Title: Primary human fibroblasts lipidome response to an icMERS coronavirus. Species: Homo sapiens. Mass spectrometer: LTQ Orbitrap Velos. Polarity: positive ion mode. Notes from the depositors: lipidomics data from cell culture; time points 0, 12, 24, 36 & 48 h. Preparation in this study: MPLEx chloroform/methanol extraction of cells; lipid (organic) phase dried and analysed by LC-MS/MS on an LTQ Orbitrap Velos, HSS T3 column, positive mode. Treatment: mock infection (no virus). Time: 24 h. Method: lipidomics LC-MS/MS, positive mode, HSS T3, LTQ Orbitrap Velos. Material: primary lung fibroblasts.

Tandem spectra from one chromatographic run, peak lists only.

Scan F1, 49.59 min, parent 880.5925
90.0209[42]
92.0771[42]
105.1354[54]
135.1284[47]
184.0736[1000]
187.8932[48]
200.9105[49]
238.0487[48]
312.9582[59]
332.1032[48]
393.4061[47]
417.3140[55]
509.2072[152]
638.5364[54]
703.2050[51]
793.4764[990]
795.0977[44]
855.5240[51]

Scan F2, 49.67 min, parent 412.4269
112.0118[29]
129.8354[27]
134.1505[25]
157.8717[23]
157.8817[20]
171.0055[105]
189.0162[261]
202.0430[23]
242.0783[22]
282.3150[54]
300.3260[240]
301.1415[1000]
338.3769[34]
370.4046[50]
378.4678[23]
394.4057[226]
399.3742[25]

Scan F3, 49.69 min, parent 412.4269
123.0600[53]
128.0129[81]
138.0875[45]
170.9615[49]
189.1901[50]
230.0936[43]
268.1913[73]
270.2649[52]
301.2516[1000]
312.1093[61]
338.3496[115]
347.6863[54]
352.3951[303]
353.3436[46]
354.3731[61]
355.2822[54]
356.4044[83]
366.4030[96]
376.4020[109]
377.4567[39]
380.4461[72]
381.4411[89]

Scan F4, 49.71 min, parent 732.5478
183.9959[1000]
184.9898[238]
186.0731[77]
578.5669[139]
714.8228[15]
715.6971[18]

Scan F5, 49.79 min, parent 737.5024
184.0739[252]
185.0784[30]
299.1438[68]
317.1547[26]
327.1750[150]
345.1848[58]
473.1712[30]
501.2119[14]
511.3996[10]
531.1108[10]
549.3144[13]
552.5069[30]
605.3749[34]
639.4420[1000]
661.4427[34]

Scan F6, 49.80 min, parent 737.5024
184.0592[46]
453.1472[15]
481.3286[24]
551.5722[21]
552.5688[358]
578.7870[12]
596.5351[22]
639.5139[1000]
678.5707[15]
679.5428[190]
718.8229[14]
719.7068[18]
720.6303[13]

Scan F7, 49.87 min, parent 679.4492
184.0738[199]
185.0776[44]
186.0780[18]
262.2535[10]
264.2690[10]
493.2521[58]
494.2546[154]
495.2667[36]
496.2701[78]
508.2704[11]
549.3134[207]
550.3175[801]
551.3256[12]
552.3333[65]
605.3766[124]
606.3801[1000]
608.4001[11]
624.3882[19]
662.4426[419]

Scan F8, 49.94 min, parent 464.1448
112.0729[18]
147.0661[53]
149.0452[283]
150.0453[35]
151.0418[90]
167.0561[41]
169.0527[23]
223.0642[33]
225.0439[47]
226.0431[20]
227.0408[42]
272.9088[16]
326.9861[44]
341.0179[189]
342.0190[147]
343.0160[942]
344.9966[24]
359.0291[198]
360.0296[176]
361.0269[1000]
407.7947[16]
431.0880[269]

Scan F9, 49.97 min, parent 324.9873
99.0038[106]
107.0041[80]
123.1115[34]
140.0666[43]
165.1523[153]
169.0216[165]
176.0585[98]
181.1605[53]
191.0984[71]
196.9899[33]
199.0834[115]
208.2375[49]
213.1899[91]
225.2317[160]
227.2498[165]
237.2662[124]
269.3164[31]
271.1843[94]
279.1305[120]
293.2534[283]
307.2273[1000]
307.8443[166]

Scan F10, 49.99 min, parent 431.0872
341.0625[290]
342.0711[570]
343.0389[1000]
343.9822[13]
345.0872[11]
359.0196[79]
360.0452[147]
361.0292[282]

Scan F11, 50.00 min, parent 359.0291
95.1021[123]
125.0470[86]
137.0830[352]
175.1736[357]
188.1849[114]
205.1720[268]
207.2646[233]
225.1720[106]
240.2595[541]
259.2402[190]
262.1605[372]
263.2501[270]
268.2379[224]
297.3194[224]
298.3691[111]
299.1814[1000]
301.2201[453]
313.2080[138]
314.3442[834]
317.3419[641]
341.3035[558]
343.1219[408]

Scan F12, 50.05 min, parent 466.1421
112.8896[53]
114.0963[49]
149.0446[210]
151.0418[221]
164.0959[51]
225.0550[55]
227.0420[54]
245.2756[49]
266.0515[55]
322.6857[54]
343.0154[437]
344.0174[264]
345.0131[766]
361.0267[481]
362.0266[292]
363.0243[1000]
433.0853[473]
442.2958[53]

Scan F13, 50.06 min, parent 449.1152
131.0146[33]
147.0666[44]
149.0453[312]
149.0631[46]
150.0432[79]
151.0420[320]
167.0559[39]
169.0534[53]
225.0594[57]
227.0415[106]
328.9819[117]
340.9969[51]
342.0166[39]
343.0164[373]
344.0166[275]
345.0138[832]
346.9933[37]
360.0369[36]
361.0266[460]
362.0273[313]
363.0243[1000]
433.0836[63]

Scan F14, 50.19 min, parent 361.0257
119.0573[178]
123.0899[1000]
132.1349[861]
149.1373[198]
165.0924[209]
246.2520[408]
247.2299[226]
249.2975[280]
255.2549[190]
256.3070[487]
267.0357[492]
269.1741[693]
284.1886[219]
291.2994[192]
297.6903[547]
305.2573[301]
311.2031[190]
316.1642[600]
319.3424[184]
340.1719[782]
342.2300[393]
344.1738[376]

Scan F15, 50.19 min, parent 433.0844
98.9842[81]
147.0659[64]
149.0451[436]
150.0441[100]
151.0418[367]
153.0385[32]
167.0560[67]
169.0518[68]
227.0400[66]
326.9853[36]
327.9842[64]
328.9834[51]
342.0171[96]
343.0160[599]
344.0160[538]
345.0140[919]
346.9908[32]
360.0301[114]
361.0267[629]
362.0270[624]
363.0245[1000]
433.0865[139]

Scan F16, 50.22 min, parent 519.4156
151.0247[154]
177.1686[289]
208.2238[215]
311.3186[165]
375.4059[326]
383.2597[183]
391.4384[198]
402.4965[153]
414.4138[225]
459.5368[644]
460.3582[151]
461.5413[1000]
463.5070[200]
473.5676[243]
474.4284[512]
476.3648[155]
483.6863[197]
489.5981[315]
500.5861[229]
502.5496[786]
503.2804[234]
513.8870[316]

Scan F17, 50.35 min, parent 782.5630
183.9805[1000]
184.9611[274]
186.0027[67]
262.0491[32]
528.4562[18]
577.6882[17]
597.2953[16]
599.6738[33]
628.6931[54]
641.6921[36]
722.7803[11]
723.5823[203]
737.7458[10]
764.6670[23]
765.6567[30]

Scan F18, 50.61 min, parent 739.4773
184.0669[34]
597.7476[105]
598.6138[1000]
641.6042[124]
647.5573[32]
722.3574[126]

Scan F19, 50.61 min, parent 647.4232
479.2353[67]
535.2981[571]
591.3608[1000]
647.4232[870]

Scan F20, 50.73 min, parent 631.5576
159.1310[86]
163.0500[168]
164.1273[99]
175.1230[117]
187.0923[96]
201.1134[91]
267.2517[158]
268.2783[136]
271.1917[132]
272.2448[198]
289.2211[226]
290.2547[197]
328.2703[122]
341.3939[120]
342.3839[126]
345.2596[624]
346.2882[1000]
347.2814[222]
556.6928[131]
557.6591[97]
574.6253[109]
613.6246[137]

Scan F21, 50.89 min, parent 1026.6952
302.3268[12]
522.6877[316]
540.6027[1000]
617.8319[11]
702.6886[196]
713.7728[17]
863.8320[50]
864.7396[280]
966.7156[22]
968.7805[21]
1008.8383[42]

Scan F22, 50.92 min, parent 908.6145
262.1018[302]
283.1257[134]
286.8706[120]
429.3418[136]
433.4328[140]
595.5789[152]
597.7876[158]
603.6915[578]
623.4501[174]
627.5976[142]
649.6364[1000]
667.7486[164]
742.0219[237]
761.6882[147]
796.4730[264]
821.6193[141]
822.7870[230]
848.7640[362]
850.6031[363]
890.0305[240]
891.0219[673]
891.8754[321]

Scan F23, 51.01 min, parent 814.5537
183.9690[31]
342.3259[11]
627.6255[112]
628.7236[161]
629.6550[1000]
716.6147[19]
755.6227[11]
756.6841[46]

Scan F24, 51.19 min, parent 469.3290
138.0251[715]
139.1852[91]
171.1205[112]
185.0796[565]
189.1809[83]
217.0714[452]
329.2455[821]
340.3483[85]
343.3069[75]
368.3830[412]
369.4084[175]
409.3692[139]
411.4688[72]
412.4395[81]
423.4597[71]
433.4529[86]
437.4953[103]
450.4995[208]
451.4090[1000]
452.4337[954]
454.5028[140]
460.8928[110]

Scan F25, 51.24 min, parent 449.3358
99.1096[379]
100.1372[128]
123.1654[83]
141.0765[847]
142.1067[687]
143.1462[194]
149.0099[93]
150.0617[70]
177.1915[59]
183.2028[86]
273.2857[88]
275.3221[58]
290.2987[948]
291.2739[949]
308.2051[246]
309.3140[458]
323.3374[78]
345.3340[54]
405.4628[78]
413.6553[74]
431.5259[1000]
433.0953[822]

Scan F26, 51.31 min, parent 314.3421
112.0962[37]
117.1027[57]
123.0269[26]
145.9327[31]
147.9650[33]
163.1992[44]
165.1278[29]
187.2010[114]
195.1767[50]
233.2206[44]
237.1057[28]
240.2373[81]
254.2116[35]
258.2852[46]
260.1475[44]
268.2960[75]
269.2745[90]
278.2267[42]
279.3183[83]
282.1988[160]
286.2458[171]
297.2469[1000]

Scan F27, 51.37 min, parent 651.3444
137.1175[18]
195.1681[15]
277.3119[132]
295.3011[1000]
322.0612[520]
371.2155[12]
595.4915[18]
632.2591[35]
633.5947[198]
634.4132[925]

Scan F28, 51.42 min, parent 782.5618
184.0182[1000]
185.0291[181]
186.0628[36]
599.5662[28]
722.7166[23]
723.6372[116]

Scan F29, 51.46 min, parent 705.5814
184.0522[1000]
185.0045[229]
186.0228[45]
686.6656[104]
687.6944[69]

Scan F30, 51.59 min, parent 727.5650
146.9821[129]
184.0733[16]
522.5133[25]
542.4916[129]
543.4956[379]
544.4979[893]
666.4794[12]
667.4879[260]
668.4910[1000]
727.5645[193]

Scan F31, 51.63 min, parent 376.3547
95.1298[293]
133.0429[342]
135.0943[204]
137.0887[383]
138.0795[333]
165.1701[373]
166.1387[364]
184.0490[589]
207.2570[242]
256.1864[249]
263.3163[199]
281.2616[249]
292.1136[293]
293.2910[714]
300.2959[243]
302.1864[369]
322.2211[186]
330.3469[268]
331.2629[360]
334.1383[357]
340.9529[449]
359.2765[1000]

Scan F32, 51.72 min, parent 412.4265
95.0851[49]
109.1004[50]
150.9097[33]
171.0060[97]
180.0979[26]
183.8821[28]
183.8923[23]
189.0158[277]
190.9939[30]
205.0879[32]
221.0213[32]
270.7675[29]
280.2399[35]
300.3262[222]
301.1409[601]
324.3646[62]
366.4097[1000]
370.3697[203]
380.1400[28]
394.4046[365]

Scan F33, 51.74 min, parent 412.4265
95.0533[15]
113.1392[22]
123.0910[20]
139.1543[14]
141.1197[35]
265.2992[30]
293.3205[16]
300.3676[230]
301.1973[286]
329.3611[16]
335.2809[23]
354.3705[27]
361.2449[17]
369.4447[24]
370.4466[528]
376.3864[30]
377.3410[35]
380.6829[33]
382.3061[36]
383.4139[17]
394.4811[1000]
404.4689[114]

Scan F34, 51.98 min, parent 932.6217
202.1089[77]
286.9812[1000]
485.2754[77]
612.5229[106]
630.6355[83]
669.7218[79]
703.8922[134]
734.8237[98]
738.7390[109]
772.1076[77]
838.8665[98]
856.6974[135]
869.9655[78]
872.5861[90]
873.6835[122]
874.8495[224]
897.7433[82]
900.9329[121]
912.5605[78]
914.0547[255]
914.8926[353]
915.8984[305]

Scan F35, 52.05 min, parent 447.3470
85.0489[214]
99.0509[179]
141.0300[760]
148.9491[64]
167.0421[20]
289.1045[1000]
307.1663[361]
429.4556[25]
431.0614[78]

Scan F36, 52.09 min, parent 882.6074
184.0869[1000]
246.0199[76]
306.3806[89]
476.3890[90]
479.5280[81]
552.5624[126]
573.7844[71]
592.7242[71]
627.6759[103]
628.5319[92]
697.5527[84]
744.5709[129]
762.5477[73]
790.9163[103]
795.6996[392]
806.4234[72]
807.8365[87]
822.7764[95]
824.6988[123]
850.6912[111]
864.9095[255]
865.5670[99]

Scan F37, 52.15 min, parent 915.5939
297.2355[12]
341.2686[60]
371.3713[168]
389.3815[16]
469.4009[631]
652.6253[12]
653.6990[11]
655.7369[1000]
656.7520[15]
721.7629[13]
728.8140[12]
730.7914[26]
732.6884[11]
784.6760[29]
802.9352[15]
816.8236[12]
829.4469[10]
855.4877[15]
856.6226[31]
857.7091[17]
896.7649[16]
897.8313[58]

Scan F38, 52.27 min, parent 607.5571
135.0670[141]
149.1140[119]
151.1405[97]
247.2744[173]
248.2865[289]
249.2178[117]
265.2320[997]
266.2320[1000]
267.2555[824]
268.2435[402]
269.3014[91]
285.2892[104]
321.2683[124]
322.3840[170]
323.3611[121]
532.6246[117]
533.6673[179]
549.5458[124]
550.5811[98]
551.5113[314]
589.6421[472]
590.7076[109]

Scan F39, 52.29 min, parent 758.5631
183.9669[1000]
184.9948[202]
186.0411[54]
520.6768[37]
538.5620[32]
604.6412[17]
682.6315[265]
699.6633[32]
700.6331[200]

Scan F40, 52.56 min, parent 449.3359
85.0985[186]
99.1350[186]
137.0992[87]
141.0641[579]
142.0759[420]
143.1486[124]
155.0247[99]
239.2589[92]
267.2181[96]
281.2792[92]
289.1418[272]
290.2035[544]
291.1498[724]
295.3279[126]
308.1869[190]
309.2303[372]
323.3340[119]
365.4187[125]
393.2649[141]
413.4586[221]
431.4851[1000]
433.2447[94]

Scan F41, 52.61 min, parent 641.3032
137.0796[13]
249.2000[52]
267.2203[705]
340.0098[333]
621.4344[11]
622.6388[42]
624.2513[1000]
624.8902[17]

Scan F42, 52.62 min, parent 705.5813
184.0212[1000]
185.0118[277]
186.0257[96]
647.5059[11]
686.7581[42]
687.7308[112]

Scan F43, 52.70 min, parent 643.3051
153.1840[14]
159.0480[12]
219.1971[16]
243.2106[12]
249.2826[20]
250.1760[15]
267.2621[447]
268.2763[143]
269.2686[156]
340.0336[77]
341.2191[129]
342.1328[206]
359.3785[58]
622.9723[14]
624.1354[58]
625.3869[172]
626.4272[1000]
627.0746[13]

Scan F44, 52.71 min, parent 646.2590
189.0836[79]
230.2754[79]
255.1841[82]
267.2354[130]
308.2793[89]
324.3470[95]
336.3600[85]
342.3883[131]
347.4241[93]
360.3756[145]
361.4339[188]
362.4142[176]
364.3498[109]
365.6768[107]
585.9587[81]
588.6555[245]
590.6551[94]
603.7587[99]
615.7064[138]
627.7469[608]
628.7621[1000]
629.5425[478]

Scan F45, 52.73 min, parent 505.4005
123.1298[57]
151.0285[42]
209.2130[40]
248.2939[40]
256.2021[33]
403.4392[33]
427.9855[36]
433.4953[34]
439.4205[53]
445.5212[95]
447.4247[184]
448.5457[32]
449.5202[87]
459.4478[56]
461.5051[39]
469.4942[95]
473.4503[45]
477.5596[80]
486.8283[84]
487.5137[1000]
488.4251[125]
497.4116[33]

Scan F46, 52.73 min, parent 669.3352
102.0194[33]
109.1007[47]
146.9819[1000]
156.9800[35]
204.8152[33]
239.2348[48]
272.9359[30]
273.8156[34]
283.2635[71]
311.2932[64]
335.3287[32]
362.7168[39]
434.9904[34]
458.7777[37]
523.4724[345]
538.7477[38]
544.5010[106]
545.4546[201]
565.6848[33]

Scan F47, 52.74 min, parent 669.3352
146.9786[25]
441.4333[13]
522.8153[13]
523.5845[103]
542.6617[12]
543.6856[19]
544.6690[126]
545.5658[1000]
624.4301[15]
650.7527[36]
651.7386[103]
652.6246[29]
658.1126[11]

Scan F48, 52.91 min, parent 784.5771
184.0099[1000]
184.9965[176]
186.0194[53]
207.9937[16]
262.0438[35]
577.6839[15]
599.6826[22]
600.6873[10]
643.6685[146]
686.6930[11]
697.6353[22]
724.7778[38]
725.6381[38]
767.5339[11]

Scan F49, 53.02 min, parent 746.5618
184.0486[1000]
185.0404[211]
186.0318[73]
362.3429[114]
364.2766[109]
383.3575[42]
385.3514[53]
408.2299[12]
510.4610[14]
592.7576[22]
600.6094[12]
605.7497[98]
622.7161[70]
686.6561[12]
687.6310[69]
728.5809[73]
729.6473[19]

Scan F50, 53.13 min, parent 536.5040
94.0582[58]
116.1263[58]
119.0864[93]
126.0408[54]
137.1328[59]
147.0649[75]
149.0451[613]
150.8177[69]
167.0560[89]
194.9599[55]
203.0633[63]
221.0853[187]
262.2545[219]
281.0514[955]
299.0620[1000]
326.9686[89]
341.0187[95]
343.9908[58]
344.9780[268]
359.0307[157]
415.0367[506]
505.3223[66]

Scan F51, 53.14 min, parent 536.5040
280.9973[101]
299.1213[29]
340.3803[11]
385.3649[11]
425.7664[11]
476.5318[14]
478.5202[14]
491.5051[19]
500.5593[11]
501.4847[28]
503.1302[177]
504.2018[62]
518.6021[1000]
519.3356[370]
520.2622[106]
528.2374[30]

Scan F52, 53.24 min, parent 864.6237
184.1138[10]
476.4374[11]
653.6359[10]
657.7565[15]
678.2640[32]
679.6765[1000]
680.9150[12]
732.7457[162]
733.6586[938]
766.9237[24]
777.7533[19]
805.8740[49]
806.7088[305]

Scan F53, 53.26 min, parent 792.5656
183.9971[11]
605.6576[126]
606.7274[225]
607.6508[1000]
651.6066[39]
733.6783[44]
734.6573[16]

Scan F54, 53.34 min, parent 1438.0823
705.8643[119]
706.7139[927]
707.6769[281]
708.4128[12]
720.6755[128]
721.7129[39]
732.7123[1000]
733.6774[465]
734.6732[30]
746.7120[143]
747.7271[61]
791.7078[12]
817.7609[13]
856.7429[12]
889.7848[51]
890.8140[14]
915.7625[153]
916.7653[161]
917.8416[31]
1379.1776[41]
1380.1981[31]

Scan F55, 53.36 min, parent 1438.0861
705.7116[233]
706.6953[695]
707.6484[14]
719.8877[15]
720.7219[88]
732.6970[1000]
733.7010[136]
746.7253[126]
747.6799[13]
888.9459[10]
889.8579[41]
915.7573[319]
916.7760[125]
917.7555[11]
1379.2294[40]

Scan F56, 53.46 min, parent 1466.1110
732.6776[615]
733.6750[1000]
734.6595[481]
746.6800[80]
747.6929[132]
748.6920[60]
915.6862[27]
916.7379[56]
917.7607[38]
1407.1547[49]

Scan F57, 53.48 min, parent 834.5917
184.0091[1000]
185.0229[198]
185.9936[71]
549.5941[13]
627.6290[17]
629.6704[19]
649.6406[72]
651.5540[11]
736.7027[10]
747.6236[403]
775.7650[18]

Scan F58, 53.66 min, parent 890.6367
527.5762[15]
578.4961[17]
606.3358[34]
625.5983[15]
705.6987[354]
706.6369[46]
732.8340[26]
757.8991[19]
758.6979[229]
759.7759[1000]
783.3334[17]
786.2106[25]
792.7517[24]
808.3368[20]
815.7581[17]
827.5228[26]
830.7935[29]
831.7979[81]
832.8124[677]
833.8524[17]
837.7795[16]
873.8823[38]

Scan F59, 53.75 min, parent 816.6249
184.0388[113]
185.0646[20]
629.7686[48]
630.7034[95]
631.7212[1000]
633.6978[22]
675.6712[251]
718.6509[99]
757.6425[68]
758.7510[96]
798.9071[26]

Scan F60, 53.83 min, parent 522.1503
109.1014[20]
147.0660[109]
149.0452[750]
167.0558[141]
184.0739[36]
221.0848[139]
225.0433[22]
239.0953[57]
256.2641[78]
265.0210[27]
266.2849[26]
281.0516[1000]
283.0309[39]
284.2954[27]
299.0624[984]
324.9865[23]
326.9666[161]
341.0186[94]
344.9772[354]
359.0291[102]
415.0373[98]
504.5140[24]

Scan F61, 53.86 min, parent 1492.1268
732.7176[691]
733.7333[894]
734.7203[412]
746.7556[88]
747.7632[138]
748.7417[71]
758.7762[685]
759.7416[1000]
760.7301[507]
772.7880[74]
773.7714[135]
774.7638[76]
844.7207[17]
845.8608[11]
915.8964[34]
916.8391[43]
917.7684[33]
941.8887[31]
942.8254[50]
943.8812[33]
1432.1930[31]
1433.2533[99]

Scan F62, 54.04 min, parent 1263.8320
416.1709[97]
614.9416[190]
648.9098[118]
672.5056[86]
782.8906[99]
787.5270[203]
810.8870[168]
884.7830[359]
912.8632[178]
938.6622[240]
955.7698[365]
956.8981[1000]
970.0391[94]
970.9096[258]
971.8613[346]
973.0853[485]
979.9461[161]
999.9126[167]
1206.3300[144]
1219.5262[357]
1221.5967[100]
1246.1488[226]

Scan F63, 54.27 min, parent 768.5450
95.0858[13]
125.0002[28]
146.9818[19]
184.0738[1000]
185.0775[154]
186.0782[58]
264.2690[87]
265.2727[60]
266.2557[10]
330.2805[11]
331.2802[12]
339.2897[34]
340.2943[53]
341.2982[32]
585.4796[11]
625.5110[15]
626.5250[26]
627.5274[121]
660.1218[10]
670.4776[61]
